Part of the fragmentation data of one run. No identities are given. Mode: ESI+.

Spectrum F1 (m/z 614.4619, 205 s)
m/z=614.461; intensity=100
m/z=373.186; intensity=14
m/z=485.310; intensity=10
m/z=467.301; intensity=8
m/z=579.429; intensity=5
m/z=277.217; intensity=3
m/z=597.440; intensity=3
m/z=165.092; intensity=2
m/z=355.173; intensity=2
m/z=315.179; intensity=2
m/z=209.119; intensity=2
m/z=389.349; intensity=2
m/z=121.067; intensity=1
m/z=133.090; intensity=1

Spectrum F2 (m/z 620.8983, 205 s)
m/z=603.410; intensity=100
m/z=277.215; intensity=32
m/z=233.193; intensity=23
m/z=133.085; intensity=21
m/z=165.090; intensity=17
m/z=553.263; intensity=15
m/z=278.218; intensity=15
m/z=57.074; intensity=12
m/z=491.284; intensity=12
m/z=121.067; intensity=11
m/z=177.113; intensity=11
m/z=403.237; intensity=10
m/z=321.243; intensity=9
m/z=618.450; intensity=9

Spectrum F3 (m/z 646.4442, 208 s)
m/z=517.364; intensity=100
m/z=629.489; intensity=66
m/z=516.361; intensity=37
m/z=404.234; intensity=32
m/z=405.238; intensity=21
m/z=628.481; intensity=15
m/z=403.233; intensity=15
m/z=515.353; intensity=11
m/z=133.085; intensity=9
m/z=277.216; intensity=7
m/z=278.218; intensity=6
m/z=165.091; intensity=6
m/z=177.112; intensity=5
m/z=209.116; intensity=4

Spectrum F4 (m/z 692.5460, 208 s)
m/z=692.547; intensity=100
m/z=675.514; intensity=12
m/z=563.399; intensity=12
m/z=562.391; intensity=9
m/z=561.391; intensity=4
m/z=450.264; intensity=4
m/z=451.275; intensity=2
m/z=449.263; intensity=2
m/z=391.350; intensity=2
m/z=279.221; intensity=2
m/z=277.219; intensity=1
m/z=135.087; intensity=1
m/z=674.546; intensity=1
m/z=134.089; intensity=1

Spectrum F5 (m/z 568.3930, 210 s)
m/z=568.395; intensity=100
m/z=277.220; intensity=11
m/z=133.083; intensity=10
m/z=221.121; intensity=10
m/z=515.358; intensity=8
m/z=149.100; intensity=7
m/z=427.304; intensity=7
m/z=503.301; intensity=5
m/z=177.118; intensity=5
m/z=57.070; intensity=5
m/z=175.114; intensity=4
m/z=289.213; intensity=4
m/z=131.084; intensity=4
m/z=175.096; intensity=3

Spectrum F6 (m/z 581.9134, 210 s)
m/z=277.216; intensity=100
m/z=233.189; intensity=84
m/z=165.092; intensity=65
m/z=121.066; intensity=54
m/z=57.073; intensity=48
m/z=278.221; intensity=41
m/z=460.749; intensity=36
m/z=147.082; intensity=28
m/z=209.118; intensity=22
m/z=517.306; intensity=21
m/z=569.321; intensity=21
m/z=303.232; intensity=19
m/z=135.079; intensity=19
m/z=149.095; intensity=18

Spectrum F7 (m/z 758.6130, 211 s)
m/z=758.612; intensity=100
m/z=132.139; intensity=12
m/z=184.076; intensity=9
m/z=88.111; intensity=5

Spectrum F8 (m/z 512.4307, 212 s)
m/z=512.424; intensity=100
m/z=495.408; intensity=44
m/z=327.215; intensity=41
m/z=271.151; intensity=32
m/z=383.277; intensity=22
m/z=165.091; intensity=18
m/z=209.111; intensity=8
m/z=383.293; intensity=8
m/z=133.083; intensity=7
m/z=89.059; intensity=5
m/z=177.113; intensity=3
m/z=183.096; intensity=2
m/z=121.065; intensity=2

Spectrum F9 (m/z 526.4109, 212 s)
m/z=526.410; intensity=100
m/z=379.247; intensity=33
m/z=267.121; intensity=25
m/z=285.131; intensity=5
m/z=397.254; intensity=5
m/z=491.368; intensity=4
m/z=509.368; intensity=2
m/z=103.041; intensity=2
m/z=121.067; intensity=2
m/z=57.071; intensity=2

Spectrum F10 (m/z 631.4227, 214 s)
m/z=532.276; intensity=100
m/z=559.889; intensity=28
m/z=133.084; intensity=27
m/z=177.107; intensity=21
m/z=614.392; intensity=20
m/z=233.189; intensity=12

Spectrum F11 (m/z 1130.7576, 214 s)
m/z=1130.751; intensity=100
m/z=277.216; intensity=3
m/z=1113.728; intensity=3
m/z=1127.141; intensity=2
m/z=233.190; intensity=1
m/z=321.242; intensity=1
m/z=175.096; intensity=1
m/z=259.205; intensity=1
m/z=1001.602; intensity=1
m/z=467.300; intensity=1
m/z=303.231; intensity=1
m/z=511.325; intensity=1

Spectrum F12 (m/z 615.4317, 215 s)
m/z=615.436; intensity=100
m/z=233.185; intensity=16
m/z=277.217; intensity=9
m/z=100.111; intensity=9
m/z=576.828; intensity=5
m/z=87.046; intensity=4
m/z=103.037; intensity=2

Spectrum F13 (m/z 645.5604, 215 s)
m/z=516.361; intensity=100
m/z=628.487; intensity=60
m/z=515.358; intensity=35
m/z=404.237; intensity=30
m/z=403.233; intensity=22
m/z=133.086; intensity=11
m/z=278.220; intensity=8
m/z=277.216; intensity=8
m/z=177.112; intensity=8
m/z=165.091; intensity=6
m/z=209.117; intensity=5
m/z=121.064; intensity=4
m/z=89.060; intensity=4

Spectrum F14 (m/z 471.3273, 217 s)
m/z=471.334; intensity=100
m/z=359.205; intensity=99
m/z=277.205; intensity=42
m/z=133.087; intensity=29
m/z=165.095; intensity=11
m/z=89.061; intensity=8
m/z=121.067; intensity=6

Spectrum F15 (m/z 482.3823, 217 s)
m/z=482.382; intensity=100
m/z=241.106; intensity=32
m/z=335.219; intensity=23
m/z=223.095; intensity=21
m/z=223.104; intensity=9
m/z=183.108; intensity=5
m/z=165.089; intensity=4
m/z=121.062; intensity=2

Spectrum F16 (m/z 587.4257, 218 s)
m/z=57.075; intensity=100
m/z=159.077; intensity=56
m/z=121.066; intensity=49

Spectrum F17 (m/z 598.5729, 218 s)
m/z=405.376; intensity=100
m/z=357.153; intensity=56
m/z=471.326; intensity=41
m/z=220.184; intensity=15
m/z=89.062; intensity=14
m/z=233.183; intensity=13
m/z=278.229; intensity=11
m/z=277.218; intensity=11
m/z=545.397; intensity=8
m/z=131.072; intensity=8
m/z=59.062; intensity=8

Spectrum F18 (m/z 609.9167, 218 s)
m/z=121.065; intensity=100

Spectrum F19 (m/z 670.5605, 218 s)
m/z=670.559; intensity=100
m/z=653.280; intensity=18
m/z=88.113; intensity=13
m/z=597.222; intensity=6
m/z=409.068; intensity=1
m/z=541.156; intensity=1

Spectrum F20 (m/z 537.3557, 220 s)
m/z=537.348; intensity=100
m/z=233.185; intensity=3
m/z=277.221; intensity=3
m/z=57.072; intensity=2
m/z=535.654; intensity=2
m/z=133.087; intensity=1
m/z=165.087; intensity=1
m/z=416.717; intensity=1
m/z=89.061; intensity=1
m/z=277.211; intensity=1
m/z=337.712; intensity=1
m/z=147.076; intensity=1
m/z=121.064; intensity=1
m/z=259.209; intensity=1

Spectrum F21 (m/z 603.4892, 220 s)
m/z=603.492; intensity=100
m/z=474.341; intensity=20
m/z=586.467; intensity=17
m/z=473.337; intensity=13
m/z=361.214; intensity=8
m/z=362.215; intensity=5
m/z=360.210; intensity=4
m/z=472.338; intensity=3
m/z=359.200; intensity=2
m/z=165.088; intensity=1
m/z=121.065; intensity=1
m/z=277.215; intensity=1
m/z=133.086; intensity=1
m/z=166.095; intensity=1

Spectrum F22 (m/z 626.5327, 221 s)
m/z=626.535; intensity=100
m/z=88.113; intensity=25
m/z=624.397; intensity=1

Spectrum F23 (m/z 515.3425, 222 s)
m/z=515.344; intensity=100
m/z=233.191; intensity=10
m/z=386.295; intensity=5
m/z=277.215; intensity=5
m/z=498.405; intensity=4
m/z=121.069; intensity=3
m/z=277.204; intensity=3
m/z=57.070; intensity=3
m/z=135.074; intensity=2
m/z=133.072; intensity=2
m/z=191.087; intensity=2
m/z=385.286; intensity=2
m/z=384.275; intensity=2
m/z=303.229; intensity=2

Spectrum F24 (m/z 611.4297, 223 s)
m/z=611.431; intensity=100
m/z=277.213; intensity=8
m/z=345.736; intensity=6
m/z=255.169; intensity=4
m/z=233.195; intensity=4
m/z=303.224; intensity=3
m/z=259.203; intensity=3
m/z=133.085; intensity=2
m/z=121.060; intensity=2
m/z=165.091; intensity=2
m/z=89.062; intensity=2
m/z=321.241; intensity=1
m/z=57.069; intensity=1
m/z=515.363; intensity=1

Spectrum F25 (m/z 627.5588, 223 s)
m/z=88.113; intensity=100
m/z=89.114; intensity=13
m/z=88.074; intensity=7

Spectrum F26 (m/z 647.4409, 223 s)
m/z=647.438; intensity=100
m/z=165.091; intensity=4
m/z=277.216; intensity=3
m/z=481.206; intensity=3
m/z=191.139; intensity=3
m/z=163.105; intensity=2
m/z=89.061; intensity=1
m/z=131.069; intensity=1
m/z=389.156; intensity=1
m/z=273.225; intensity=1

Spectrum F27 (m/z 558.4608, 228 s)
m/z=558.463; intensity=100
m/z=429.311; intensity=25
m/z=428.304; intensity=18
m/z=316.183; intensity=15
m/z=317.188; intensity=13
m/z=541.437; intensity=13
m/z=315.181; intensity=7
m/z=165.089; intensity=3
m/z=133.084; intensity=3
m/z=121.063; intensity=2
m/z=210.122; intensity=2
m/z=427.310; intensity=2
m/z=279.223; intensity=1
m/z=135.089; intensity=1

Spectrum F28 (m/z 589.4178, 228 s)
m/z=589.419; intensity=100
m/z=303.225; intensity=6
m/z=587.546; intensity=6
m/z=275.230; intensity=5
m/z=233.187; intensity=5
m/z=529.254; intensity=4
m/z=277.214; intensity=4
m/z=359.208; intensity=3
m/z=491.274; intensity=3
m/z=121.063; intensity=3
m/z=211.140; intensity=2
m/z=165.086; intensity=2
m/z=147.082; intensity=2
m/z=299.179; intensity=2

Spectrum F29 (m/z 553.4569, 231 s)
m/z=553.457; intensity=100
m/z=59.062; intensity=11
m/z=233.191; intensity=1
m/z=121.065; intensity=1
m/z=277.209; intensity=1

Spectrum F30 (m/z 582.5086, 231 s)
m/z=582.506; intensity=100
m/z=88.113; intensity=32
m/z=88.077; intensity=2

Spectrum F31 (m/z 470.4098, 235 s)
m/z=470.410; intensity=100
m/z=228.130; intensity=39
m/z=229.134; intensity=31
m/z=227.127; intensity=23
m/z=341.258; intensity=11
m/z=340.255; intensity=7
m/z=166.095; intensity=7
m/z=121.064; intensity=6
m/z=165.090; intensity=6
m/z=122.067; intensity=4
m/z=167.095; intensity=3
m/z=133.085; intensity=2
m/z=89.060; intensity=2
m/z=57.075; intensity=2

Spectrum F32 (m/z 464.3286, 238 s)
m/z=464.331; intensity=100
m/z=233.187; intensity=8
m/z=277.221; intensity=6
m/z=57.072; intensity=6
m/z=121.065; intensity=4
m/z=147.061; intensity=4
m/z=163.109; intensity=3
m/z=447.119; intensity=3
m/z=147.087; intensity=3
m/z=87.046; intensity=2
m/z=193.119; intensity=2
m/z=277.208; intensity=2
m/z=255.167; intensity=2
m/z=261.228; intensity=1

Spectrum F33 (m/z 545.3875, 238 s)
m/z=545.393; intensity=100
m/z=277.215; intensity=11
m/z=233.189; intensity=10
m/z=177.111; intensity=6
m/z=193.132; intensity=5
m/z=87.048; intensity=4
m/z=323.738; intensity=3
m/z=265.175; intensity=3
m/z=163.113; intensity=3
m/z=175.095; intensity=2
m/z=532.376; intensity=2
m/z=488.358; intensity=2
m/z=321.247; intensity=2
m/z=303.239; intensity=2

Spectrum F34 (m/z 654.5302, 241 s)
m/z=654.532; intensity=100
m/z=637.307; intensity=76
m/z=581.258; intensity=29
m/z=88.114; intensity=21
m/z=581.230; intensity=17
m/z=277.212; intensity=13
m/z=525.189; intensity=9
m/z=337.020; intensity=8
m/z=233.194; intensity=8
m/z=637.400; intensity=7
m/z=261.219; intensity=6
m/z=184.074; intensity=6
m/z=211.170; intensity=6
m/z=525.163; intensity=6

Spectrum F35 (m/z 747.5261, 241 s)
m/z=747.525; intensity=100
m/z=618.317; intensity=34
m/z=562.260; intensity=16
m/z=674.386; intensity=12
m/z=219.173; intensity=12
m/z=163.104; intensity=9
m/z=730.427; intensity=4
m/z=562.238; intensity=4
m/z=506.193; intensity=3
m/z=121.063; intensity=3
m/z=730.456; intensity=2
m/z=647.920; intensity=2

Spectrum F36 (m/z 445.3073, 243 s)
m/z=428.311; intensity=100
m/z=315.171; intensity=77
m/z=316.179; intensity=17
m/z=234.196; intensity=15

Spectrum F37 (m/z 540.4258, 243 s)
m/z=540.424; intensity=100
m/z=271.152; intensity=19
m/z=299.148; intensity=11
m/z=271.169; intensity=3
m/z=383.276; intensity=3
m/z=165.092; intensity=3
m/z=121.061; intensity=1
m/z=183.101; intensity=1
m/z=121.074; intensity=1
m/z=73.028; intensity=1
m/z=133.088; intensity=1
m/z=209.119; intensity=1
m/z=57.071; intensity=1
m/z=147.080; intensity=1

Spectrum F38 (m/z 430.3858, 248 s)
m/z=430.390; intensity=100
m/z=297.283; intensity=17
m/z=174.147; intensity=12
m/z=156.135; intensity=6
m/z=88.110; intensity=1

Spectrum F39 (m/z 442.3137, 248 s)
m/z=442.319; intensity=100
m/z=277.215; intensity=25
m/z=259.973; intensity=12
m/z=100.112; intensity=7

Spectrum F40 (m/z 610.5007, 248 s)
m/z=593.283; intensity=100
m/z=88.113; intensity=48
m/z=277.215; intensity=37
m/z=211.171; intensity=30
m/z=233.189; intensity=19
m/z=147.072; intensity=17
m/z=184.072; intensity=17
m/z=481.154; intensity=15
m/z=161.095; intensity=12
m/z=261.226; intensity=11
m/z=321.246; intensity=11
m/z=545.852; intensity=11
m/z=305.243; intensity=11
m/z=121.063; intensity=10

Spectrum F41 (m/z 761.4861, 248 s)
m/z=761.482; intensity=100
m/z=219.174; intensity=77
m/z=744.458; intensity=9
m/z=179.107; intensity=4
m/z=688.393; intensity=4

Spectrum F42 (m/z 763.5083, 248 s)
m/z=763.505; intensity=100
m/z=219.173; intensity=18
m/z=220.175; intensity=11
m/z=746.464; intensity=4
m/z=221.181; intensity=3
m/z=180.108; intensity=1
m/z=179.110; intensity=1
m/z=690.410; intensity=1
m/z=690.458; intensity=1
m/z=259.205; intensity=1
m/z=277.217; intensity=1
m/z=205.068; intensity=1
m/z=685.204; intensity=1
m/z=233.193; intensity=1

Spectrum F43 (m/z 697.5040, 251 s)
m/z=697.497; intensity=100
m/z=688.985; intensity=33
m/z=133.085; intensity=7
m/z=585.320; intensity=5
m/z=632.927; intensity=4
m/z=239.113; intensity=3
m/z=89.058; intensity=3
m/z=277.219; intensity=3
m/z=257.124; intensity=2
m/z=680.483; intensity=2
m/z=177.115; intensity=2
m/z=549.264; intensity=2
m/z=680.461; intensity=2
m/z=624.414; intensity=2

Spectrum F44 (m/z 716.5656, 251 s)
m/z=716.565; intensity=100
m/z=699.539; intensity=19
m/z=573.395; intensity=11
m/z=699.377; intensity=4
m/z=417.376; intensity=3
m/z=133.084; intensity=2
m/z=177.111; intensity=2
m/z=681.473; intensity=1
m/z=447.262; intensity=1
m/z=273.222; intensity=1
m/z=291.229; intensity=1
m/z=229.163; intensity=1
m/z=277.215; intensity=1
m/z=89.061; intensity=1

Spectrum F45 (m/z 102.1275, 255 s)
m/z=102.129; intensity=100
m/z=60.046; intensity=26
m/z=60.085; intensity=19
m/z=58.069; intensity=2
m/z=74.097; intensity=2

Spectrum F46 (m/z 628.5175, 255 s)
m/z=628.513; intensity=100
m/z=611.485; intensity=27
m/z=485.341; intensity=11
m/z=359.204; intensity=10
m/z=485.359; intensity=7
m/z=499.363; intensity=6
m/z=177.086; intensity=6
m/z=471.351; intensity=6
m/z=611.434; intensity=6
m/z=163.114; intensity=3
m/z=593.440; intensity=3
m/z=291.227; intensity=3
m/z=471.327; intensity=3
m/z=89.062; intensity=2

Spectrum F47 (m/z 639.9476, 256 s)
m/z=639.943; intensity=100
m/z=131.072; intensity=3
m/z=280.161; intensity=2
m/z=275.238; intensity=2
m/z=233.192; intensity=2
m/z=121.074; intensity=2
m/z=191.086; intensity=2
m/z=57.082; intensity=1
m/z=89.063; intensity=1
m/z=163.114; intensity=1
m/z=319.265; intensity=1
m/z=191.103; intensity=1

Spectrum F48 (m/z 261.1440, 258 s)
m/z=139.997; intensity=100
m/z=98.978; intensity=21

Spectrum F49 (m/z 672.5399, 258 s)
m/z=672.537; intensity=100
m/z=529.373; intensity=15
m/z=655.520; intensity=13
m/z=291.230; intensity=4
m/z=403.225; intensity=2
m/z=133.086; intensity=2
m/z=177.108; intensity=2
m/z=335.251; intensity=1
m/z=277.219; intensity=1
m/z=247.202; intensity=1
m/z=165.090; intensity=1
m/z=233.187; intensity=1
m/z=417.377; intensity=1
m/z=89.060; intensity=1

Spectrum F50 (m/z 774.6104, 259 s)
m/z=756.553; intensity=100
m/z=184.072; intensity=31
m/z=757.586; intensity=15
m/z=603.406; intensity=10

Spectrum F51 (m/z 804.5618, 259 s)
m/z=804.560; intensity=100
m/z=414.273; intensity=7
m/z=413.271; intensity=5
m/z=786.525; intensity=4
m/z=337.150; intensity=4
m/z=88.112; intensity=3
m/z=661.456; intensity=3
m/z=184.075; intensity=2
m/z=537.355; intensity=1
m/z=657.398; intensity=1
m/z=187.073; intensity=1
m/z=645.477; intensity=1
m/z=133.083; intensity=1
m/z=769.508; intensity=1

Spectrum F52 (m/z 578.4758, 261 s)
m/z=578.479; intensity=100
m/z=561.392; intensity=51
m/z=100.112; intensity=28
m/z=133.089; intensity=7
m/z=278.223; intensity=7
m/z=277.218; intensity=7
m/z=449.255; intensity=6
m/z=279.224; intensity=4
m/z=175.098; intensity=3
m/z=323.246; intensity=3
m/z=166.098; intensity=3
m/z=177.121; intensity=3
m/z=561.449; intensity=3
m/z=148.082; intensity=3

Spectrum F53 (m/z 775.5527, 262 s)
m/z=775.548; intensity=100
m/z=757.561; intensity=30
m/z=184.072; intensity=5
m/z=359.219; intensity=3
m/z=185.078; intensity=1
m/z=758.567; intensity=1

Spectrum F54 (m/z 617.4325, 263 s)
m/z=617.432; intensity=100
m/z=277.213; intensity=5
m/z=259.203; intensity=3
m/z=121.062; intensity=2
m/z=149.097; intensity=2
m/z=57.074; intensity=1
m/z=207.129; intensity=1
m/z=275.242; intensity=1

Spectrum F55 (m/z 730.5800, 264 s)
m/z=730.579; intensity=100
m/z=713.543; intensity=8
m/z=559.391; intensity=6
m/z=601.420; intensity=6
m/z=447.262; intensity=4
m/z=573.399; intensity=4
m/z=177.114; intensity=3
m/z=431.391; intensity=3
m/z=133.085; intensity=3
m/z=431.405; intensity=2
m/z=713.578; intensity=2
m/z=89.062; intensity=2
m/z=587.398; intensity=1
m/z=209.116; intensity=1

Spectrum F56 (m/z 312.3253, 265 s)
m/z=312.327; intensity=100
m/z=183.099; intensity=44
m/z=239.149; intensity=7
m/z=121.064; intensity=6
m/z=295.195; intensity=6
m/z=133.088; intensity=4
m/z=295.146; intensity=4
m/z=88.116; intensity=3
m/z=57.072; intensity=3
m/z=89.061; intensity=3
m/z=130.124; intensity=3
m/z=165.091; intensity=3
m/z=221.121; intensity=3
m/z=175.110; intensity=2

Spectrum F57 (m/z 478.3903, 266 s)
m/z=88.113; intensity=100
m/z=88.077; intensity=29
m/z=281.043; intensity=18
m/z=371.098; intensity=9
m/z=418.162; intensity=9
m/z=355.080; intensity=8
m/z=371.114; intensity=4

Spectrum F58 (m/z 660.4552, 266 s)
m/z=291.195; intensity=100
m/z=179.068; intensity=39
m/z=267.123; intensity=19
m/z=393.232; intensity=12

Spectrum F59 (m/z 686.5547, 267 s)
m/z=686.552; intensity=100
m/z=515.359; intensity=14
m/z=557.404; intensity=10
m/z=669.537; intensity=10
m/z=403.232; intensity=9
m/z=133.085; intensity=3
m/z=669.442; intensity=2
m/z=277.217; intensity=2
m/z=165.091; intensity=2
m/z=626.306; intensity=2
m/z=259.213; intensity=2
m/z=646.420; intensity=2
m/z=529.360; intensity=2
m/z=359.213; intensity=1

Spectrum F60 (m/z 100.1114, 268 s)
m/z=55.057; intensity=100
m/z=83.087; intensity=87
m/z=100.115; intensity=81

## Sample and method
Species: Rattus norvegicus
Strain: high capacity runner (HCR)
Material: isolated skeletal muscle mitochondria (gastrocnemius)
Method: positive mode
Treatment: rest (no exercise)
Data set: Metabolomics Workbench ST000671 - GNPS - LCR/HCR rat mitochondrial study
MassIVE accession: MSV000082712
